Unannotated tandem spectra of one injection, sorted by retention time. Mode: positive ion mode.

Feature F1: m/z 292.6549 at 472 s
81.077	213
86.095	262
91.055	142
104.105	999
112.991	270
118.920	225
123.117	172
125.000	430
125.099	146
136.930	441
158.050	165
162.947	595
167.044	221
180.955	337
184.074	980
185.079	236
198.972	221
206.914	146
210.968	303
216.979	277
240.100	992
241.101	183
277.161	191
284.151	573

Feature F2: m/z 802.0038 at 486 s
87.012	107
104.108	999
120.079	82
125.001	129
146.977	86
159.082	90
184.073	741
198.972	84
226.022	82
240.138	97
250.163	82
264.146	92
315.173	86
341.121	84
349.125	90
424.185	84
485.267	228
486.269	112
507.287	86
522.355	103
544.332	342
544.373	116
610.481	157
642.934	107
643.742	110
784.879	110
799.281	144
802.005	329

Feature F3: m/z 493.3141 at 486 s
86.096	41
104.108	212
115.079	13
124.999	56
127.038	20
149.096	12
184.073	540
185.077	55
191.083	11
205.088	11
240.100	11
245.232	13
274.228	17
313.270	35
338.260	11
415.320	13
465.723	14
478.329	25
479.335	15
493.313	999

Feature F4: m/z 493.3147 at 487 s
86.096	18
87.102	15
104.027	19
104.107	271
125.001	61
149.101	21
166.063	31
176.891	14
184.074	691
185.006	24
185.077	72
191.975	16
258.109	15
313.282	20
339.302	15
448.186	16
453.404	16
493.315	999

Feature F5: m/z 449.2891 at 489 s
80.949	61
83.084	51
121.101	47
138.967	46
149.019	50
178.134	47
182.961	54
183.104	65
194.982	49
198.989	51
203.187	55
231.019	53
245.118	61
261.154	55
267.206	54
275.084	51
333.263	49
337.273	72
347.210	58
350.979	49
370.933	46
371.268	50
404.001	53
408.114	54
429.345	46
431.242	53
447.349	121
449.286	999

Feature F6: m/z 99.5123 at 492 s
76.018	231
78.998	136
87.005	301
88.004	508
88.022	145
96.009	169
97.010	999
98.008	153

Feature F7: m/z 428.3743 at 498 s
84.959	30
85.030	91
87.101	28
107.084	24
115.072	29
123.082	27
124.999	29
125.099	39
158.983	47
182.939	27
193.125	25
221.196	33
229.967	26
233.898	40
269.177	27
271.206	39
309.279	982
310.280	271
311.287	39
325.676	34
374.207	24
385.070	24
396.461	27
397.745	30
400.851	29
407.899	29
426.359	135
428.373	999

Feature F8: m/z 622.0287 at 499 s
166.959	45
167.960	51
172.956	39
178.055	45
186.962	35
204.964	46
224.964	45
227.930	84
232.986	35
235.100	41
241.947	42
245.941	97
251.092	35
267.953	45
269.933	41
270.935	40
273.144	40
287.950	43
289.939	46
309.949	90
359.755	43
456.008	46
467.276	44
540.008	192
579.087	37
589.071	35
619.404	38
622.030	999

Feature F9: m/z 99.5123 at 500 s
78.998	261
85.025	80
87.005	180
88.005	251
96.008	173
97.010	999
98.006	155

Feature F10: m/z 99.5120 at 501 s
78.997	129
87.003	145
88.006	608
89.004	290
90.027	218
96.009	314
97.010	999
97.030	314
98.009	334

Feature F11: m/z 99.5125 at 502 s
80.980	161
85.024	150
87.005	519
88.005	999
88.026	150
88.952	138
89.002	118
90.946	110
96.009	150
97.010	523

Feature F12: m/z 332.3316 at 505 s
78.002	68
81.034	71
84.957	93
85.043	77
91.053	251
104.058	71
123.115	157
147.086	71
162.901	77
172.114	101
186.862	62
207.980	66
227.087	71
234.146	75
238.992	104
240.266	357
241.293	68
250.038	71
253.226	110
255.225	68
263.208	77
283.979	88
292.030	66
295.239	93
313.294	79
330.125	86
330.256	66
332.329	999

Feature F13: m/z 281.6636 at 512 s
85.099	141
86.096	111
95.088	138
112.993	174
124.998	556
135.112	103
136.932	350
151.916	83
157.893	101
159.050	106
162.948	254
167.041	121
181.028	400
181.157	93
184.073	450
190.961	88
203.887	133
210.969	86
214.901	118
215.929	118
216.976	206
240.100	999
241.105	209
258.039	88
265.255	154
273.003	88
274.015	83

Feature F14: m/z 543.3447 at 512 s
86.097	199
89.058	32
95.085	36
104.106	162
109.103	40
111.119	32
125.001	37
146.981	999
164.992	57
180.958	49
181.026	86
184.072	202
210.966	49
212.046	32
240.101	308
267.272	34
285.282	37
341.308	875
342.239	33
342.309	246
373.714	50
378.093	32
487.279	473
488.280	52
498.491	87
499.006	32
507.492	58
543.346	798

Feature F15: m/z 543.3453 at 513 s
86.095	197
104.108	260
105.112	57
123.116	66
144.981	64
146.982	779
162.944	147
180.109	55
240.100	269
241.099	55
285.280	84
327.041	60
335.179	72
341.307	999
342.311	153
354.753	61
364.028	102
373.194	60
441.761	72
485.284	61
487.280	646
488.273	57
498.488	58
507.501	93
507.997	58
514.310	81
516.226	57
543.342	559

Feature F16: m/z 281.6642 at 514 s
83.087	230
85.103	242
93.069	97
96.090	102
97.100	88
99.118	159
101.058	157
104.106	102
125.000	179
133.100	134
134.094	108
136.930	285
143.116	120
151.151	108
158.039	117
162.943	122
167.046	111
167.148	122
178.966	100
184.075	313
185.073	91
208.880	125
227.088	120
240.101	999
241.116	137
257.105	94
258.894	91
265.254	205

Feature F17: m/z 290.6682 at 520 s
85.100	415
104.107	999
107.090	364
136.934	356
139.017	347
149.014	593
151.133	279
161.963	398
165.036	322
167.099	356
174.957	271
177.020	474
180.957	449
184.073	872
191.078	390
192.963	593
223.046	322
223.999	271
224.122	305
225.002	305
231.957	288
240.097	440
252.880	322
255.008	406
272.990	550
278.011	390
281.825	313
288.866	296

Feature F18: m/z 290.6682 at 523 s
85.103	590
95.088	303
101.064	393
104.109	605
118.918	893
136.930	469
139.182	575
148.015	590
153.094	318
154.936	515
162.903	711
162.945	999
163.019	454
174.029	590
184.068	984
196.927	409
200.960	303
236.998	318
240.099	484
241.880	756
247.231	620
256.008	454
256.022	409
263.999	832
273.002	515
274.028	484
274.092	439
276.867	393

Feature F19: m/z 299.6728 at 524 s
97.100	270
115.050	248
133.105	284
136.932	584
147.117	365
156.891	401
162.950	255
163.017	299
163.079	241
174.902	284
179.185	241
184.072	685
192.907	277
197.913	263
202.872	233
211.170	255
214.057	233
232.944	270
235.899	365
235.935	306
253.258	379
258.916	299
260.115	255
263.237	518
275.262	292
281.253	306
291.171	590
299.676	999

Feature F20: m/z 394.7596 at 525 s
79.052	243
97.102	283
98.983	257
105.110	270
131.000	257
150.194	230
155.010	277
162.948	513
184.069	412
189.972	209
192.960	331
224.109	297
226.015	243
228.981	290
235.109	257
258.110	331
264.264	223
268.170	290
276.030	223
290.892	250
299.675	999
308.680	243
353.310	263
371.762	250
382.257	331
383.656	203
385.145	290
391.290	230

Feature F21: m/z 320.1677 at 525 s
85.103	480
97.062	586
109.094	493
115.967	400
123.116	413
124.998	533
132.957	520
133.977	453
149.020	400
171.945	400
177.898	386
184.076	426
187.024	520
201.956	666
218.870	506
237.990	573
240.102	693
256.930	373
258.021	999
272.994	613
273.998	480
275.042	439
287.000	533
299.677	959
301.181	506
303.241	386
314.006	360
314.032	786

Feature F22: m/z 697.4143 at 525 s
104.106	25
124.994	45
126.030	17
126.068	16
149.042	16
165.162	17
183.066	22
184.073	529
185.075	40
214.120	15
271.109	23
287.145	21
358.655	18
525.387	19
557.470	18
581.290	18
637.074	21
639.275	18
657.255	22
658.253	20
668.836	24
669.141	15
677.977	16
679.876	20
693.472	55
694.476	78
695.480	23
697.413	999

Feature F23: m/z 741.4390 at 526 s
124.998	52
130.026	40
130.130	33
139.117	35
155.075	38
166.065	31
167.044	43
182.936	34
184.075	126
185.127	32
188.039	34
227.087	31
242.022	40
290.871	44
296.068	36
353.177	38
384.473	37
409.781	32
441.202	34
487.282	43
491.252	34
524.365	39
601.516	52
639.301	43
686.303	35
737.510	66
738.491	63
741.441	999

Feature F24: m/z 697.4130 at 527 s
86.096	38
101.001	22
124.999	59
155.069	21
171.112	24
180.008	29
180.958	24
182.915	20
184.073	685
185.079	21
195.059	24
199.099	22
260.127	22
266.876	22
273.094	21
292.835	21
337.235	23
394.156	26
463.207	28
489.887	25
491.260	23
523.261	34
598.166	24
629.115	28
694.405	34
694.452	24
695.463	29
697.413	999

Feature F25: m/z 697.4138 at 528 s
86.096	74
104.109	77
111.041	39
111.113	36
124.995	35
165.089	37
177.118	43
184.073	796
185.069	41
246.084	36
271.112	60
295.162	37
297.141	36
367.258	35
370.994	40
441.781	43
465.222	36
517.172	40
524.362	42
535.168	39
548.895	37
588.112	35
651.409	51
660.301	37
663.417	51
680.281	42
694.487	53
697.412	999

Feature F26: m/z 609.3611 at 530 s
97.065	19
104.106	15
115.965	14
121.065	25
137.062	15
139.083	16
141.048	15
155.071	15
184.074	77
196.939	14
228.156	17
234.194	24
260.038	15
271.111	20
271.154	37
303.009	14
358.040	14
359.204	22
388.967	15
468.288	19
476.805	16
505.992	15
519.305	18
563.340	21
606.119	16
606.409	118
607.411	26
609.364	999

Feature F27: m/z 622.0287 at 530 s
104.106	24
135.120	26
146.970	23
184.069	39
212.913	40
226.919	37
227.929	37
227.969	27
228.919	31
229.924	34
229.948	24
238.973	24
245.939	67
248.975	36
254.930	31
274.931	37
281.097	29
289.948	45
331.951	24
334.942	28
353.954	26
361.218	24
433.184	32
474.057	26
504.294	28
540.016	48
558.019	24
622.030	999

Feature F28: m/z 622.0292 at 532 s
167.935	36
184.071	54
190.963	33
226.915	42
227.929	59
229.920	40
236.237	32
244.923	33
246.916	54
265.940	48
269.934	77
311.945	70
334.946	50
343.381	34
349.966	49
393.970	90
397.773	38
413.980	52
455.989	42
460.678	43
475.993	48
514.740	42
540.005	84
540.998	33
558.016	126
559.023	55
606.259	39
622.030	999

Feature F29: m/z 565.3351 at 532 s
104.111	24
146.091	20
155.037	55
155.072	20
172.071	22
217.955	21
218.011	21
227.127	21
246.057	20
251.971	20
252.875	29
256.987	24
267.193	25
291.128	29
293.030	24
323.179	22
345.031	21
359.283	22
371.267	25
372.133	20
481.124	25
537.342	22
540.642	28
546.510	22
562.385	39
562.850	21
563.373	22
565.332	999

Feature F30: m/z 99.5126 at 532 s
78.003	86
78.999	222
88.005	570
89.003	187
92.943	95
97.010	999
98.009	271

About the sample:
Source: Homo sapiens
Mass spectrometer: maXis 4G
Preparation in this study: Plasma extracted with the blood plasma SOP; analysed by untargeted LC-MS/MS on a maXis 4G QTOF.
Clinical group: healthy
Material: blood plasma
Data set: Nobel twin study blood plasma
